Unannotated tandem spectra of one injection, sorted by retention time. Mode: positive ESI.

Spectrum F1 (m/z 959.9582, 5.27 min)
391.9402 126
459.4647 118
476.4735 117
544.8007 115
597.3558 110
615.4071 149
669.8466 125
690.6621 183
722.6267 99
734.1338 184
759.3309 122
767.6495 147
782.7014 118
828.4098 139
834.1578 147
836.4672 117
843.9777 99
888.0513 130
889.8311 104
923.0212 141
949.9673 118
959.9568 999

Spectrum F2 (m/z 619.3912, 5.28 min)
103.0768 999
107.0720 249
117.0906 615
131.1089 389
145.0846 219
147.1035 305
161.1178 601
175.1320 213
177.1115 294
205.1483 215
279.1771 288
289.9385 264
303.8114 221
328.9399 208
369.2422 221
381.2507 206
405.8006 256
438.8474 217
468.7441 288
591.3139 253
617.3530 359
617.8567 404

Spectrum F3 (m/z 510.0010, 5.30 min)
103.0747 792
117.0898 806
121.0835 254
143.1076 211
155.1078 223
161.1253 229
176.1380 236
191.1253 456
210.1393 198
239.1515 195
297.1828 202
319.9437 232
321.9271 261
361.8445 252
372.4549 191
407.3454 198
482.8209 191
498.4993 899
498.5454 304
498.9916 241
507.4911 999
508.0026 204

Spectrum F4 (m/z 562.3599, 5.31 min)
103.0702 315
117.0898 694
147.0989 818
175.1269 318
177.1123 458
188.1071 312
191.1267 999
204.1316 420
207.0607 325
222.1492 366
236.1542 309
253.1449 395
267.1774 305
294.1917 325
329.2012 321
342.2055 350
380.8454 388
406.8929 344
407.7546 325
498.5010 328
505.9328 417
560.3792 305

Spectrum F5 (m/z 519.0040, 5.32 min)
103.0739 596
117.0906 706
161.1146 519
175.9874 583
177.1257 298
191.1270 311
219.1619 360
223.1479 349
237.1754 390
239.1315 266
297.3376 282
299.1919 333
391.2224 338
407.0993 352
434.2082 317
452.2768 354
498.4904 790
507.5083 857
507.5582 279
516.2495 260
516.5075 567
517.3115 999

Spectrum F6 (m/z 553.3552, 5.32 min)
103.0761 999
107.0683 213
117.0912 291
133.0843 268
161.1137 485
162.1184 291
172.1133 217
191.1266 237
232.1497 180
234.8961 166
253.1610 203
266.2010 201
315.1697 190
403.2240 176
412.2963 184
466.8741 293
482.2704 203
505.3118 188
519.2852 197
520.3107 168
551.3086 244
551.8220 401

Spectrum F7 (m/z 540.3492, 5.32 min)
103.0739 999
117.0898 510
124.0780 202
131.1128 171
133.0913 314
151.0804 190
165.1081 279
166.0995 228
191.1233 186
193.1486 202
202.9550 184
240.2600 200
299.8952 244
327.2142 171
329.9432 232
332.8646 215
377.2182 188
415.2679 190
439.1259 177
496.4556 206
507.4946 401
519.0072 213

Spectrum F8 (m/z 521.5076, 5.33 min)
132.0822 167
177.1134 516
227.9287 160
236.0672 161
253.1346 132
285.1609 199
307.1836 218
321.9671 139
387.0429 142
406.0219 164
433.9392 214
444.7359 134
451.4898 146
462.8774 130
475.8190 142
483.0726 161
498.5213 154
507.4991 999
510.9810 142
516.5165 248
519.3288 135
521.4998 142

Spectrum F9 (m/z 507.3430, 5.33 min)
89.0623 446
103.0719 380
117.0930 893
118.0958 424
133.1048 446
147.0980 990
161.1121 734
187.1129 460
238.9667 389
243.9043 429
251.0768 637
286.6953 468
325.8500 433
370.8852 619
399.2562 371
405.2349 389
459.7943 460
476.2891 398
478.8349 380
480.4942 411
490.8402 416
498.4966 999

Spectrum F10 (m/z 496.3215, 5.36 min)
89.0612 336
117.0911 732
133.0850 999
161.1393 400
170.0719 396
177.1113 461
191.1253 510
203.1266 570
221.1368 566
231.1464 530
233.1133 437
237.1109 332
247.0826 376
283.0430 417
311.1953 417
356.1308 417
434.7778 336
451.4925 380
464.2574 433
468.3251 505
487.8184 579
496.3159 659

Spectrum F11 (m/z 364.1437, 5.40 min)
83.0851 124
99.0024 267
157.0883 153
172.9480 218
192.8932 158
192.9490 147
208.9684 208
252.9865 113
291.8409 115
305.1117 113
308.1435 120
323.0972 98
325.7154 176
326.9226 153
341.1324 988
341.3726 150
343.1589 172
344.1266 98
344.9022 133
345.1120 115
359.1422 999
362.2177 129

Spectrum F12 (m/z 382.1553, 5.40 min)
113.9619 235
135.1134 218
172.9412 330
190.9535 537
202.8637 276
216.8751 287
229.9386 281
245.1465 218
312.1274 235
323.1122 316
326.9747 238
341.1243 941
343.1404 436
358.0681 207
359.1406 660
363.1328 233
364.1444 279
365.2327 230
375.1168 299
377.1548 999
379.1478 324
382.1577 703

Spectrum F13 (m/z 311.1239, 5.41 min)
121.1028 58
142.9387 220
144.9344 40
301.0170 12
311.1245 999

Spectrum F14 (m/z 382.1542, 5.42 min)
136.9320 247
152.0215 168
190.9493 300
208.9604 341
211.9258 175
261.1714 244
261.2087 214
262.8814 244
270.9150 264
272.0321 275
283.1824 221
305.1086 348
309.0965 173
323.1227 287
323.3241 214
327.1140 264
341.1274 999
358.8227 168
359.1384 753
360.1441 280
365.1692 193
377.1556 557

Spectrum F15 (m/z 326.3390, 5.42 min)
121.0721 109
150.9776 18
177.1130 91
213.8162 29
311.1252 42
326.3395 999

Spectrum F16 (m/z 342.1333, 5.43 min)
101.0584 135
136.9232 108
172.9417 999
174.9840 103
176.9499 154
190.9542 835
208.9607 235
208.9799 138
229.0734 119
229.1118 113
263.2343 109
264.9206 179
272.8242 126
280.8504 121
289.1276 153
290.1453 129
305.1003 171
318.1862 124
323.2035 109
324.2156 134
329.2490 142
342.1296 145

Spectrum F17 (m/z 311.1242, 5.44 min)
137.0570 71
142.9413 117
169.0630 82
201.9352 120
219.1049 107
237.9977 77
251.8649 87
302.1926 124
311.1261 999

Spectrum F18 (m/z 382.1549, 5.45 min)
165.0916 235
169.1902 282
190.9529 216
191.1338 370
192.9683 274
196.9687 263
208.9631 386
300.1633 175
312.1234 449
318.2714 167
323.1233 348
341.1286 999
344.1337 233
348.7967 238
357.1049 172
359.1473 312
360.1620 304
363.1342 211
364.1395 268
377.1395 460
379.1432 249
382.1600 703

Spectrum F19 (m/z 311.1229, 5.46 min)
141.0914 73
142.9393 122
143.0141 97
182.0740 112
193.1454 62
219.0566 49
227.0094 27
227.0798 80
248.0072 84
272.8963 41
289.1158 73
291.8954 54
293.2032 48
295.2204 87
309.2123 76
311.1248 999

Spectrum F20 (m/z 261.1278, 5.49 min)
154.0199 56
159.0766 54
184.8754 55
185.1506 25
212.9280 84
237.0599 141
261.1288 999

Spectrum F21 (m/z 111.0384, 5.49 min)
79.0175 962
91.0597 61
97.0285 999

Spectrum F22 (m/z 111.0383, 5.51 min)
87.0034 782
88.0243 999
98.0250 622
99.0128 901
100.0148 705
100.0349 629

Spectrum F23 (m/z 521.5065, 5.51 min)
134.0856 118
177.1119 125
229.9618 133
238.9545 115
247.0894 119
301.9185 146
386.4730 146
386.9798 116
397.4752 112
433.9420 153
442.4935 139
451.4488 150
464.8290 135
474.9199 112
480.4623 153
480.8173 175
498.4933 363
498.7596 157
498.9922 200
507.4935 999
507.9890 412
509.9927 128

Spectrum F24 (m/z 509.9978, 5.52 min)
95.0133 285
113.0576 340
186.9854 316
247.9284 328
272.8729 332
298.0009 478
299.9221 312
325.8080 328
329.2151 309
346.9434 424
387.2685 393
389.1597 297
433.9395 363
464.8766 278
488.9021 409
498.4911 999
500.9436 336
502.3526 343
503.0526 602
504.4802 297
507.4840 605
507.9972 378

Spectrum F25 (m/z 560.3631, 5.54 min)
87.0421 461
89.0628 971
103.0758 631
117.0896 445
118.0938 789
133.0842 785
147.1029 999
147.1324 384
156.1066 429
161.1109 384
191.1183 396
285.1779 481
314.1709 409
353.7985 453
433.7392 510
454.1630 425
461.0807 404
468.7903 501
490.1370 412
527.3363 514
542.5909 457
557.2954 942

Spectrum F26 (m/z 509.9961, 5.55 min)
101.0584 200
107.0731 195
117.0863 205
147.1102 233
177.1212 221
187.1196 219
191.1302 233
213.1064 197
222.9900 321
247.9312 316
267.1845 202
321.9231 274
338.8936 235
387.2560 207
421.2522 197
423.2453 262
472.8004 274
498.4885 999
498.9912 419
501.4454 269
507.2891 276
507.5000 438

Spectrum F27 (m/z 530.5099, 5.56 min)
85.0659 347
117.0895 488
177.1146 615
191.1320 333
199.0962 350
229.9266 354
273.0582 388
285.7027 409
362.1312 505
368.9822 415
378.8378 316
381.7049 343
400.7865 388
419.8357 391
446.1398 378
463.3032 357
498.4925 573
507.4968 714
509.9990 525
516.5051 374
527.3278 460
527.8303 999

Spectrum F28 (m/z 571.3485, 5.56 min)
117.0922 270
174.1057 169
176.9952 173
177.1213 183
193.1008 142
199.0977 178
201.0083 140
253.9097 163
300.9353 159
311.0749 126
313.0004 200
372.3428 142
379.8421 170
406.8531 146
429.3354 139
474.7840 153
479.4359 163
499.5824 153
514.2942 171
521.3132 155
569.3348 271
571.3566 999

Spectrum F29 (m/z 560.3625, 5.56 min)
89.0594 322
103.0768 685
131.0669 339
131.1036 351
133.0860 999
147.0961 913
161.1135 420
184.0676 432
191.1266 583
200.9074 379
219.1429 326
294.9211 400
325.8624 538
331.2096 318
332.8600 387
408.8770 379
446.8278 396
449.8263 632
459.2541 342
496.0129 326
501.2488 375
558.6409 379

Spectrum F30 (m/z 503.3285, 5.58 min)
103.0799 999
118.0920 310
131.1036 280
133.0945 286
147.1023 752
173.1195 380
177.1154 327
178.1092 330
191.1309 501
194.1185 280
202.1163 310
231.1070 271
255.8360 374
312.3817 283
340.3952 416
350.8518 324
371.2242 304
372.3339 277
378.8410 262
412.1344 268
458.8058 283
499.9867 307

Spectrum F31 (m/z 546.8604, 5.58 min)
103.0777 740
117.0914 617
131.1057 999
151.9774 493
177.1093 715
183.0975 450
191.1214 382
228.9827 537
231.1343 629
253.1726 487
298.6830 592
335.3967 709
337.2123 401
363.3437 647
403.2421 432
407.2213 376
412.2722 407
443.2644 438
461.2035 592
478.4740 395
527.0025 419
527.4977 432

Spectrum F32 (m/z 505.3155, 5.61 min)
83.0864 241
103.0745 172
219.1561 178
236.8676 157
244.0887 260
263.8814 170
287.1741 155
289.1876 186
298.6811 272
359.2503 168
359.8050 176
381.8135 221
392.8101 157
411.2777 186
411.8083 202
415.3947 241
419.1528 241
480.2864 176
498.4892 245
502.6129 161
503.3150 791
505.3110 999

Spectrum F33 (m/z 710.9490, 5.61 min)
104.0810 121
133.0851 364
205.1496 91
281.1927 111
321.9378 84
385.2533 116
402.3419 132
442.2566 119
467.8269 92
494.3004 99
505.1563 94
520.7856 159
549.7844 118
598.7073 99
623.6465 117
647.1602 94
654.4353 85
689.7262 90
692.9955 86
707.9808 85
708.4733 92
710.9446 999

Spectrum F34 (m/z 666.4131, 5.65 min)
89.0559 88
103.0755 119
145.1229 84
147.1062 190
230.1455 82
271.1488 68
280.2061 74
303.8814 77
324.3393 89
325.2740 69
331.1696 71
357.2305 81
412.1433 92
467.2857 97
483.3324 84
538.8007 70
583.8793 110
651.4851 70
661.3564 109
663.9462 129
664.4379 148
666.4154 999

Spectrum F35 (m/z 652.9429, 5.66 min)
103.0758 754
117.0904 999
131.0694 437
143.1031 400
163.1177 304
213.1901 312
223.1472 300
239.1521 333
243.1162 379
249.1746 316
257.1436 329
339.2340 475
379.8049 362
427.7708 300
427.8126 316
447.2738 312
574.7374 545
592.7645 362
593.5540 512
623.3731 441
626.9428 316
629.3860 400

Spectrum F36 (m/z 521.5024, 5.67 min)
95.0072 229
135.1153 292
193.1578 261
219.1240 241
339.9033 253
352.8748 244
366.8554 234
378.2146 346
380.9098 239
405.7474 275
426.2935 249
437.8380 331
474.7992 239
498.4908 412
498.9778 363
507.4989 999
509.9940 290
510.4937 241
511.0161 256
516.5172 327
519.0102 387
519.3363 339

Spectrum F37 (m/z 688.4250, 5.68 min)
87.0454 103
117.0924 114
175.1310 98
176.1147 79
356.2279 103
361.9199 129
372.8087 109
402.3183 90
408.8315 107
437.8553 91
452.8115 103
483.0175 110
493.7871 107
500.7567 133
525.7947 85
602.5841 85
605.7265 88
612.7767 87
646.1346 109
685.9704 162
686.0926 108
688.4322 999

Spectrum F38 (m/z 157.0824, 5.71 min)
97.0770 136
139.9606 109
147.9702 24
157.0833 999

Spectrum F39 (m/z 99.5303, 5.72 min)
79.0177 595
88.0228 237
88.0827 102
97.0273 999

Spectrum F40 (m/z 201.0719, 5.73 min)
129.9982 327
158.9604 273
177.0651 250
201.0737 999

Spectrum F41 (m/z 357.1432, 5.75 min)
120.9303 18
199.1069 18
240.1676 24
250.8853 113
257.1442 18
273.8807 81
279.1023 134
281.1208 95
281.8954 72
290.8925 143
297.0780 97
302.9149 79
313.2013 62
329.7109 87
332.1956 39
348.0358 39
355.1604 31
355.2231 150
355.2803 131
357.1473 999

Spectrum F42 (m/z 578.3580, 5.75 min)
117.0909 441
150.1008 160
180.1007 143
205.1446 129
223.1686 109
227.2683 131
236.0686 114
274.1772 106
284.8744 123
311.2102 105
341.8475 118
405.1586 103
423.1651 111
474.8162 115
477.2754 107
495.0953 97
508.5645 106
517.2429 103
519.2233 103
557.3502 197
575.8798 107
578.3660 999

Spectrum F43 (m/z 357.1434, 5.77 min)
89.0594 67
162.1437 106
169.0008 104
291.9669 73
312.8749 34
318.0415 83
327.1859 86
337.1622 48
341.2607 109
348.0218 16
348.6557 37
353.7196 63
355.1492 482
355.2769 54
355.3330 87
357.1448 999

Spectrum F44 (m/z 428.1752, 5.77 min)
217.1108 188
241.1478 109
244.1564 113
261.9628 123
285.2017 149
351.1393 207
376.8112 135
378.1469 109
387.1629 191
388.1440 171
404.1403 136
405.1628 995
406.1673 133
406.9959 147
407.1608 119
408.1606 145
409.1478 170
416.9827 119
423.1687 999
424.1754 366
426.1761 283
428.1780 556

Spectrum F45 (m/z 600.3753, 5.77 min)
89.0623 276
205.1471 240
262.1109 189
327.1501 163
327.1886 231
362.0155 205
386.8819 214
390.2551 196
405.1684 229
425.2647 167
467.9570 170
493.1088 233
505.0035 198
526.2552 203
545.9370 205
549.3279 207
552.3129 207
557.7792 207
570.2655 280
583.9264 160
593.3493 210
600.3746 999

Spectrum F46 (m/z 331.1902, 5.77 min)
95.0822 178
136.0828 204
159.0065 124
220.2191 297
224.8594 206
238.8744 171
253.2132 999
258.8697 157
260.9142 198
286.8799 128
294.8983 120
298.0563 192
313.1771 626
313.3334 103
314.1920 76
314.6801 70
318.0540 192

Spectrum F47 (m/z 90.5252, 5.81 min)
79.0183 999
88.5234 557

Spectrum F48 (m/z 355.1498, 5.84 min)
158.9650 47
184.0730 36
231.0559 67
235.2022 37
245.2211 42
263.2366 67
267.1980 76
282.8589 64
283.1790 28
284.0384 42
296.2903 57
313.1893 67
342.4056 79
352.8956 31
353.2909 109
355.1522 999

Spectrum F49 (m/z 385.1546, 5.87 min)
95.0883 71
225.1635 67
242.1470 93
243.1639 198
244.1649 70
254.2522 98
259.1581 144
261.1700 211
269.1734 100
287.1894 548
288.2007 101
298.1630 84
305.1981 190
324.8894 92
349.1419 287
353.0860 92
354.3575 73
367.1403 371
369.1348 131
383.2661 71
383.3457 66
385.1584 999

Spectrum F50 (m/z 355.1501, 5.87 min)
104.0911 22
220.9317 75
240.2352 88
254.8727 80
265.1750 77
276.2014 97
281.8846 71
290.8877 103
296.2892 63
300.1883 109
308.6850 33
332.3014 85
350.8126 80
351.1770 33
352.9566 64
353.3105 84
355.1553 999

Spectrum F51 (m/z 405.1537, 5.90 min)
155.1438 139
222.9743 240
232.9426 147
239.8706 129
257.1212 142
260.0002 129
278.0125 187
313.1591 136
338.0898 179
351.1342 231
352.1289 271
367.1483 158
369.1497 305
371.1579 221
375.8673 155
377.0704 183
385.1445 157
387.1496 484
388.8553 139
388.9013 222
393.2314 136
405.1567 999

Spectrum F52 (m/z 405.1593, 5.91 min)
177.1085 99
177.1678 109
207.0798 134
222.9680 112
247.2194 126
273.9777 393
292.9465 144
310.3768 120
329.1974 99
332.8493 139
344.3221 126
351.1350 163
352.1255 179
365.0042 155
369.1404 491
369.2132 124
370.1408 203
387.1685 118
388.9019 107
389.1717 105
403.2127 136
405.1593 999

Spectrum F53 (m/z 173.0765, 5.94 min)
169.9906 66
173.0805 999

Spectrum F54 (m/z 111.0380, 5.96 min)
87.0029 163
88.0194 991
97.0326 999
108.8648 310
109.0406 681

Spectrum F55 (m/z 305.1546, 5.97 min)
107.0694 108
136.1200 67
166.0990 91
212.2347 90
287.1838 100
297.1230 164
297.8817 122
305.1551 999

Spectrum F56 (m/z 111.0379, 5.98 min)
88.0231 999
99.0132 545
100.0354 510
100.0546 121

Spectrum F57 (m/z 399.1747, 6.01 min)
142.9379 64
172.1306 36
240.1626 17
283.1328 33
296.2918 71
297.6833 14
303.2152 26
323.0802 15
324.2215 23
333.1316 6
336.8617 16
339.3843 41
359.8743 32
370.3675 27
381.0190 29
388.3259 15
397.2740 54
397.2970 61
399.1784 999

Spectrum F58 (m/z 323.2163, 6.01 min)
177.0919 161
215.9251 151
243.0916 163
246.8668 211
259.2316 122
265.0822 79
276.0674 36
277.1093 131
281.1644 167
292.8961 74
298.1106 51
321.2094 109
323.2178 999

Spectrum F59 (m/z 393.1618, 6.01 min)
149.0224 163
225.1460 243
239.9342 252
241.1461 441
243.1625 584
259.1501 252
261.1746 384
263.0670 149
265.2430 166
283.2397 175
297.2391 999
303.1861 166
313.1982 518
318.3326 215
331.2188 464
333.2545 218
349.1990 192
349.2281 386
353.8659 155
370.7639 183
377.2010 510
393.1592 306

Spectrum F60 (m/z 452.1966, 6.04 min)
89.0620 445
135.1195 401
182.9839 362
225.1487 375
251.0114 345
260.1555 340
287.1968 384
295.1055 380
313.1952 454
331.2168 327
347.1831 685
350.2146 310
371.1893 327
372.1671 423
382.6875 489
393.1637 855
411.1760 676
412.2036 366
427.1480 458
429.1894 999
430.1497 305
450.2848 611

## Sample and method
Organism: Homo sapiens
MS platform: maXis
Sample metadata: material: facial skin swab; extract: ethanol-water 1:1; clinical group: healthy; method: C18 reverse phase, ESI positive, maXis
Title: Shiseido skin samples
Repository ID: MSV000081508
